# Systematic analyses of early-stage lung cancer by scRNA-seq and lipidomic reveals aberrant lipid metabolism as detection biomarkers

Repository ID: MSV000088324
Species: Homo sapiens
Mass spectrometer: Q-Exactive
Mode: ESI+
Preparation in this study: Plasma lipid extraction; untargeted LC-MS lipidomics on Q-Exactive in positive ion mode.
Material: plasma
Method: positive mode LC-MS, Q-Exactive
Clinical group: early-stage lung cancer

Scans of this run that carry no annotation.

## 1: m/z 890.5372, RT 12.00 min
890.5290; 63
832.5851; 96
185.0771; 67
184.0738; 999
146.9823; 57
125.0004; 111
86.0972; 253

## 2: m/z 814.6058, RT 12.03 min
757.5607; 37
756.5544; 165
185.0775; 34
184.0738; 999
125.0004; 85
86.0972; 166
60.0817; 32

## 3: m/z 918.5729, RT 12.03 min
918.5826; 136
184.0738; 999
125.0002; 109
86.0972; 191

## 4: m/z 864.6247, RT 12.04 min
807.5787; 30
806.5720; 148
184.0738; 999
146.9820; 71
125.0003; 99
86.0972; 208
60.0816; 42

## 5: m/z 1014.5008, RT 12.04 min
185.0776; 65
184.0737; 999
125.0002; 159
86.0972; 230
71.0738; 41

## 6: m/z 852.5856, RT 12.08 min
784.5873; 42
185.0772; 31
184.0738; 999
125.0003; 104
86.0972; 203
60.0817; 33

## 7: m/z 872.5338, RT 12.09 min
872.5388; 76
804.5544; 100
184.0739; 999
146.9821; 101
125.0000; 114
91.9338; 69
86.0973; 243

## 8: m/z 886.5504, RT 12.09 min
886.5544; 95
198.0896; 42
185.0772; 47
184.0738; 999
146.9819; 44
125.0003; 111
91.9332; 32
86.0972; 225

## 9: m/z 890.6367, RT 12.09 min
832.5922; 70
185.0776; 48
184.0737; 999
146.9822; 46
125.0003; 115
86.0972; 205

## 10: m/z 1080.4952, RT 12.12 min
1080.4978; 255
185.0773; 58
184.0738; 999
125.0005; 167
91.9320; 105
86.0972; 298

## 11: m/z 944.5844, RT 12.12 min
944.5820; 70
908.6152; 50
840.6091; 35
686.5439; 39
185.0782; 34
184.0739; 999
146.9823; 50
125.0004; 103
91.9329; 75
86.0972; 241

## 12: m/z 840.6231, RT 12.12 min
783.5750; 30
782.5707; 112
185.0773; 35
184.0738; 999
125.0003; 96
86.0972; 149
60.0817; 30

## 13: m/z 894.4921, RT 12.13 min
894.5024; 138
185.0775; 48
184.0737; 999
125.0003; 117
91.9327; 43
86.0972; 238

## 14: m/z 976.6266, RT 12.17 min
919.5821; 62
918.5769; 217
185.0769; 39
184.0738; 999
125.0003; 100
91.9327; 41
86.0972; 213

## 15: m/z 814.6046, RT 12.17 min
757.5580; 32
756.5547; 148
184.0737; 999
125.0003; 83
86.0972; 155

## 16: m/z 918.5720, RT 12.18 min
918.5779; 144
185.0774; 30
184.0737; 999
125.0002; 116
86.0972; 195

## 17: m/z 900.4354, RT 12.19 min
900.4409; 55
185.0774; 49
184.0738; 999
125.0003; 135
91.9303; 32
86.0972; 213

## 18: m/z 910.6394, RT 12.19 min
852.5881; 36
816.6071; 40
784.5897; 32
283.0195; 188
185.0772; 31
184.0737; 999
125.0002; 81
86.0972; 157

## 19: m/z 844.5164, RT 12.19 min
785.4528; 51
264.2684; 115
185.0779; 91
184.0737; 999
125.0002; 105
86.0972; 265

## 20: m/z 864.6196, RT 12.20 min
807.5745; 50
806.5702; 151
184.0737; 999
125.0003; 80
86.0972; 152

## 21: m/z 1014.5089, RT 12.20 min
1014.5149; 101
978.5367; 40
185.0774; 51
184.0738; 999
125.0003; 131
86.0972; 206

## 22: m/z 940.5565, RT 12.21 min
940.5610; 280
881.4737; 66
686.5400; 133
685.5372; 399
673.4507; 46
671.5167; 65
184.0739; 999
146.9819; 149
125.0010; 78
91.9314; 78
86.0971; 327
82.8748; 36
67.0551; 39

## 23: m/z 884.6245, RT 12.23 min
826.5739; 151
185.0775; 43
184.0737; 999
125.0002; 94
91.9303; 41
86.0972; 172

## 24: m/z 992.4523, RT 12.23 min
992.4437; 137
185.0773; 58
184.0738; 999
125.0002; 148
91.9317; 90
86.0972; 238

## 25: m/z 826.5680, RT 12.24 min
826.5739; 102
184.0737; 999
125.0002; 105
86.0972; 191
60.0817; 37

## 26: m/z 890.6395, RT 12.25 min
833.5908; 41
832.5862; 113
185.0772; 36
184.0737; 999
125.0002; 103
86.0972; 192

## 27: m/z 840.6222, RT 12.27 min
783.5720; 35
782.5699; 141
184.0737; 999
125.0002; 76
86.0972; 155

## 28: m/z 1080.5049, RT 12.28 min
1080.5002; 307
185.0777; 51
184.0738; 999
125.0002; 157
98.9850; 44
86.0972; 210

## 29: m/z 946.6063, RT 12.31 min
185.0770; 50
184.0738; 999
125.0004; 135
86.0972; 210

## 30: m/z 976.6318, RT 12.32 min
919.5765; 76
918.5755; 193
185.0769; 31
184.0737; 999
125.0002; 116
91.9303; 71
86.0972; 192

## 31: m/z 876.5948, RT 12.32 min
876.5928; 60
185.0775; 38
184.0738; 999
125.0002; 110
91.9333; 34
86.0972; 189

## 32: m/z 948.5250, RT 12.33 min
948.5319; 86
185.0775; 49
184.0738; 999
125.0002; 133
86.0972; 225

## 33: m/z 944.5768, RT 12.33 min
944.5833; 46
908.6122; 64
184.0738; 999
125.0006; 104
86.0972; 216

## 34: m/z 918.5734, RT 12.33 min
918.5770; 155
185.0771; 38
184.0737; 999
125.0002; 119
86.0972; 199

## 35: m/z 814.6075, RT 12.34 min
757.5596; 43
756.5550; 132
185.0775; 41
184.0738; 999
125.0003; 100
86.0972; 167
60.0817; 31

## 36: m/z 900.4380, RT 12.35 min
900.4409; 76
185.0776; 47
184.0739; 999
125.0004; 117
86.0973; 198

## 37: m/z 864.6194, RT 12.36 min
807.5722; 39
806.5710; 158
184.0738; 999
125.0002; 91
86.0972; 163

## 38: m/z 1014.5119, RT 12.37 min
1014.5186; 138
978.5384; 31
185.0771; 41
184.0737; 999
125.0002; 137
91.9306; 32
86.0972; 219

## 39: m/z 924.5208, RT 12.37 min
924.5258; 116
185.0776; 71
184.0737; 999
125.0002; 111
86.0972; 202

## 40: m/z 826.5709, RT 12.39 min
826.5753; 120
184.0738; 999
125.0003; 108
86.0972; 185

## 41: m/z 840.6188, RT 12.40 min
783.5750; 48
782.5714; 154
184.0738; 999
125.0003; 91
86.0972; 172

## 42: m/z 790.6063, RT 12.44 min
733.5566; 38
732.5545; 145
185.0775; 33
184.0737; 999
125.0003; 86
86.0972; 166
60.0817; 32

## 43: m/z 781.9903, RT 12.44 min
184.0737; 999
125.0002; 111
86.0972; 204
60.0817; 41

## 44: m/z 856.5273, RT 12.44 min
784.5856; 39
185.0772; 57
184.0737; 999
125.0002; 104
86.0972; 195
60.0817; 34

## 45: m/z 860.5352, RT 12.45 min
186.0783; 32
185.0773; 108
184.0737; 999
125.0003; 136
86.0972; 213
60.0816; 47

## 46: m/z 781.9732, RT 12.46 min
184.0735; 999
125.0002; 98
86.0971; 189
60.0816; 36

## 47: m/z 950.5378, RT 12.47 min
950.5386; 75
185.0774; 50
184.0737; 999
125.0003; 131
86.0972; 209

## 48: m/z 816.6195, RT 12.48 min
759.5734; 53
758.5707; 171
184.0737; 999
125.0002; 83
86.0972; 162

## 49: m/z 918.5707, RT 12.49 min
918.5767; 94
185.0773; 33
184.0737; 999
125.0001; 122
86.0972; 205

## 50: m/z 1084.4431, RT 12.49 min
1084.4476; 221
184.0738; 999
125.0003; 159
98.9849; 52
91.9323; 101
86.0972; 223

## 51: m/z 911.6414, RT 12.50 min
853.5935; 53
852.5891; 66
184.0737; 999
125.0005; 114
86.0971; 196

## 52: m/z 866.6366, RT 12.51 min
809.5884; 47
808.5859; 161
185.0774; 31
184.0737; 999
125.0003; 97
86.0972; 169
60.0817; 32

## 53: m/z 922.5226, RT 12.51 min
922.5266; 138
184.0737; 999
125.0002; 127
86.0972; 198

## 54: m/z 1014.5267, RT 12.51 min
1014.5264; 145
184.0737; 999
125.0003; 116
86.0971; 201

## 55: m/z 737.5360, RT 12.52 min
737.5397; 45
554.4715; 123
185.0774; 40
184.0737; 999
125.0002; 85
104.1077; 44
86.0972; 145

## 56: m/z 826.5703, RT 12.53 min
826.5739; 105
185.0773; 31
184.0737; 999
125.0002; 101
86.0972; 191
60.0817; 41

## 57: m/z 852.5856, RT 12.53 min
852.5911; 88
185.0772; 31
184.0737; 999
125.0002; 105
86.0972; 190
60.0817; 33

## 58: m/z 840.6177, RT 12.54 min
783.5698; 35
782.5705; 142
184.0737; 999
125.0002; 87
86.0971; 157
60.0817; 39

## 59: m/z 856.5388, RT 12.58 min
856.5343; 31
784.5883; 59
185.0770; 31
184.0737; 999
125.0002; 109
86.0972; 178
60.0817; 37

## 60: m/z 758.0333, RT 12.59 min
184.0736; 999
125.0002; 101
86.0971; 166
60.0817; 36

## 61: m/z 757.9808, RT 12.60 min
184.0736; 999
125.0002; 97
86.0971; 168
60.0817; 32

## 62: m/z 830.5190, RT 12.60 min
830.5283; 78
185.0773; 43
184.0736; 999
146.9818; 40
125.0001; 106
86.0971; 214
60.0817; 43

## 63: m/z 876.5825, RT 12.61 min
876.5859; 59
185.0769; 35
184.0737; 999
125.0002; 120
91.9299; 56
86.0971; 174

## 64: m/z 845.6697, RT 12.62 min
787.6027; 31
786.5916; 70
758.5706; 57
186.0778; 52
185.0773; 136
184.0737; 999
125.0001; 93
86.0972; 152
60.0817; 37

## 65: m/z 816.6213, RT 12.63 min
759.5737; 34
758.5702; 121
184.0737; 999
125.0002; 84
86.0972; 159
60.0817; 31

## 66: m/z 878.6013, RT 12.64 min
878.6016; 61
185.0771; 57
184.0737; 999
125.0001; 120
86.0971; 176

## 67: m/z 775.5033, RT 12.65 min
185.0776; 60
184.0737; 999
125.0002; 105
95.0861; 30
86.0972; 190
67.0551; 36
60.0817; 32

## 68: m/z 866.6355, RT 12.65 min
809.5894; 49
808.5861; 155
184.0736; 999
125.0002; 91
86.0972; 153
60.0817; 34

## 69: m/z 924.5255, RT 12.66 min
924.5242; 117
185.0773; 60
184.0737; 999
125.0002; 131
86.0972; 206

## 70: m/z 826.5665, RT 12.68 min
826.5731; 75
185.0773; 49
184.0737; 999
125.0003; 114
86.0972; 188
60.0817; 35

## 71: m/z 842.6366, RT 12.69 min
785.5894; 40
784.5864; 134
185.0770; 33
184.0737; 999
125.0002; 89
86.0971; 158
60.0816; 34

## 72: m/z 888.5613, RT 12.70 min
830.5225; 142
185.0765; 31
184.0737; 999
125.0001; 85
91.9305; 40
86.0972; 167

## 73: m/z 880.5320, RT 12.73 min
185.0771; 51
184.0738; 999
125.0003; 111
86.0972; 196

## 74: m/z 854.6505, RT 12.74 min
796.5869; 82
185.0770; 33
184.0737; 999
125.0002; 102
86.0972; 204
60.0817; 36

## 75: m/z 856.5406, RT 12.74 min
856.5452; 31
185.0775; 57
184.0737; 999
125.0002; 105
86.0972; 178
60.0817; 38

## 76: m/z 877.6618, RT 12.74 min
185.0777; 37
184.0738; 999
125.0002; 109
86.0972; 180

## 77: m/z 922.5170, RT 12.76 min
922.5296; 95
185.0765; 35
184.0737; 999
125.0003; 117
86.0972; 215

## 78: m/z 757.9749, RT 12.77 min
184.0737; 999
125.0002; 99
86.0972; 177
60.0817; 37

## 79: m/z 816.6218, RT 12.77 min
759.5731; 41
758.5713; 173
184.0738; 999
125.0003; 82
86.0972; 158

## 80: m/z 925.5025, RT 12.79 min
544.3370; 33
185.0771; 62
184.0738; 999
125.0003; 131
86.0972; 210

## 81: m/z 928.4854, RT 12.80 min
185.0778; 72
184.0737; 999
125.0002; 120
86.0972; 194

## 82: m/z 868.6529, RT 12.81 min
811.6044; 35
810.6009; 141
185.0774; 51
184.0737; 999
125.0002; 96
86.0972; 159

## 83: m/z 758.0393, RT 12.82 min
184.0737; 999
125.0002; 95
86.0972; 167
60.0817; 31

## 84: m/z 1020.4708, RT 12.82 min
1020.4785; 126
185.0768; 59
184.0739; 999
125.0003; 125
86.0972; 223

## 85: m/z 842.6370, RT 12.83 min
785.5892; 40
784.5855; 141
184.0737; 999
125.0002; 90
86.0972; 163
60.0817; 31

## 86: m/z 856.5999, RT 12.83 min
856.5891; 114
673.5175; 48
185.0774; 69
184.0737; 999
146.9821; 87
125.0002; 90
86.0972; 247
60.0817; 40

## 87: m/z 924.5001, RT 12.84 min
544.3413; 52
185.0778; 44
184.0737; 999
125.0002; 110
86.0972; 212

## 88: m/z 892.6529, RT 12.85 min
835.6050; 50
834.6021; 175
184.0738; 999
125.0003; 85
86.0972; 160

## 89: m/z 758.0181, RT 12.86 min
184.0737; 999
125.0002; 86
86.0972; 157

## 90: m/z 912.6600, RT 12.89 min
855.6149; 47
854.6061; 176
185.0765; 37
184.0738; 999
125.0004; 105
91.9292; 36
86.0972; 160

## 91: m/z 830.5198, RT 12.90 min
830.5242; 60
772.5868; 61
184.0737; 999
125.0002; 105
86.0972; 201
60.0817; 38
